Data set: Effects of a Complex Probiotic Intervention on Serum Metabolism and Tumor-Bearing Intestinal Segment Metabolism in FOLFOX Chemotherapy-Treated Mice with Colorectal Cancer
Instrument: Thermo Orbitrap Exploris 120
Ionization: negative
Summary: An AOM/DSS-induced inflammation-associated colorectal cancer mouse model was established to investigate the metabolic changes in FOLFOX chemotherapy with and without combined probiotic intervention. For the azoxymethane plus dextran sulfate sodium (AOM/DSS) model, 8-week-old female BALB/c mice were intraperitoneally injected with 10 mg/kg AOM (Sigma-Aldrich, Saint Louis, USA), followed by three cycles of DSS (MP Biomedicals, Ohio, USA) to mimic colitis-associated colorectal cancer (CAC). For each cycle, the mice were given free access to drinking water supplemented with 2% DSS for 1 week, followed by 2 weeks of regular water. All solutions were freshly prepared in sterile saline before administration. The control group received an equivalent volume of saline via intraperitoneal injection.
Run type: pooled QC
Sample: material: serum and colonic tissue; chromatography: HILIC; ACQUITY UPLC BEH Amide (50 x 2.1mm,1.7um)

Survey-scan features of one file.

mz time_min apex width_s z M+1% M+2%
972.441 1.90 5.7e5 3 - - -
914.436 1.90 3.9e5 3 - - -
366.104 1.90 3.0e5 5 - - -
637.308 1.90 2.9e5 5 - - -
774.400 1.90 2.4e5 3 - - -
620.129 1.90 2.3e5 7 - - -
636.102 1.90 1.9e5 11 - - -
188.056 1.90 1.9e5 10 - - -
610.370 1.91 2.0e6 3 1 31 -
571.128 1.91 1.6e6 3 1 22 -
303.049 1.91 1.5e6 5 - - -
557.134 1.91 1.2e6 5 1 31 -
281.050 1.91 1.1e6 8 - - -
573.104 1.91 9.3e5 6 1 29 -
1071.313 1.91 8.4e5 3 - - -
235.108 1.91 8.3e5 4 - - -
504.307 1.91 7.4e5 5 1 33 -
825.214 1.91 5.3e5 4 - - -
305.046 1.91 5.0e5 4 - - -
647.162 1.91 2.7e5 3 - - -
380.088 1.91 2.4e5 7 - - -
396.121 1.91 2.4e5 3 - - -
494.323 1.91 2.2e5 6 - - -
557.318 1.92 1.9e6 5 1 28 -
852.434 1.92 1.5e6 3 1 56 21
825.398 1.92 1.2e6 4 1 50 -
221.011 1.92 1.1e6 5 - - -
135.032 1.92 7.8e5 4 - - -
608.354 1.92 7.3e5 3 - - -
530.299 1.92 6.6e5 5 1 35 37
307.033 1.92 4.8e5 6 - - -
798.378 1.92 4.5e5 4 - - -
115.021 1.92 4.3e5 6 - - -
300.191 1.92 4.3e5 3 - - -
293.149 1.92 3.8e5 5 - - -
1093.480 1.92 3.6e5 4 1 63 -
363.187 1.92 2.9e5 3 - - -
83.155 1.92 2.6e5 3 - - -
352.088 1.92 2.5e5 5 - - -
84.712 1.92 2.4e5 3 - - -
469.104 1.92 2.4e5 5 - - -
502.292 1.92 2.3e5 4 - - -
768.355 1.92 2.3e5 4 - - -
800.377 1.92 2.1e5 3 - - -
239.076 1.92 2.0e5 13 - - -
283.254 1.92 1.7e5 15 - - -
498.351 1.92 1.6e5 3 - - -
630.324 1.93 1.6e6 4 1 28 -
395.059 1.93 1.2e6 7 - - -
582.339 1.93 1.2e6 3 - - -
1042.520 1.93 9.9e5 4 1 62 -
975.638 1.93 9.1e5 3 - - -
864.471 1.93 8.4e5 3 1 53 -
1014.451 1.93 8.3e5 4 1 62 -
672.333 1.93 7.4e5 3 1 26 -
291.056 1.93 6.8e5 5 - - -
973.623 1.93 4.8e5 3 - - -
670.318 1.93 4.7e5 3 - - -
189.055 1.93 4.5e5 5 - - -
743.406 1.93 3.8e5 3 - - -
543.303 1.93 3.7e5 5 - - -
760.387 1.93 3.6e5 3 - - -
696.369 1.93 2.5e5 5 - - -
593.354 1.93 1.5e5 3 - - -
265.118 1.94 1.6e6 4 - - -
569.356 1.94 1.4e6 3 - - -
552.328 1.94 1.1e6 4 1 31 -
390.168 1.94 6.5e5 3 - - -
453.164 1.94 6.5e5 3 - - -
837.434 1.94 6.3e5 3 - - -
267.057 1.94 4.2e5 3 - - -
658.392 1.94 3.8e5 5 1 51 -
261.045 1.94 3.7e5 9 - - -
494.359 1.94 3.3e5 3 - - -
592.320 1.94 3.0e5 3 - - -
810.416 1.94 2.6e5 3 - - -
734.371 1.94 2.4e5 3 - - -
770.370 1.94 2.3e5 3 - - -
565.288 1.94 2.0e5 4 - - -
204.047 1.94 1.6e5 5 - - -
379.085 1.95 1.7e6 7 - - -
215.139 1.95 1.6e6 3 - - -
217.011 1.95 1.5e6 7 - - -
466.292 1.95 1.1e6 3 - - -
492.344 1.95 7.2e5 3 - - -
273.127 1.95 4.8e5 2 - - -
772.423 1.95 2.2e5 3 - - -
748.425 1.96 2.0e6 3 1 36 -
564.365 1.96 1.2e6 3 1 34 -
594.375 1.96 1.1e6 3 1 31 -
811.419 1.96 8.6e5 3 1 38 -
604.309 1.96 8.0e5 3 - - -
293.113 1.96 7.6e5 3 - - -
261.054 1.96 4.9e5 8 - - -
988.435 1.96 4.3e5 3 - - -
1000.472 1.96 4.0e5 3 - - -
552.364 1.96 4.0e5 4 - - -
744.356 1.96 3.9e5 3 - - -
438.124 1.96 3.4e5 3 - - -
632.376 1.96 3.2e5 3 - - -
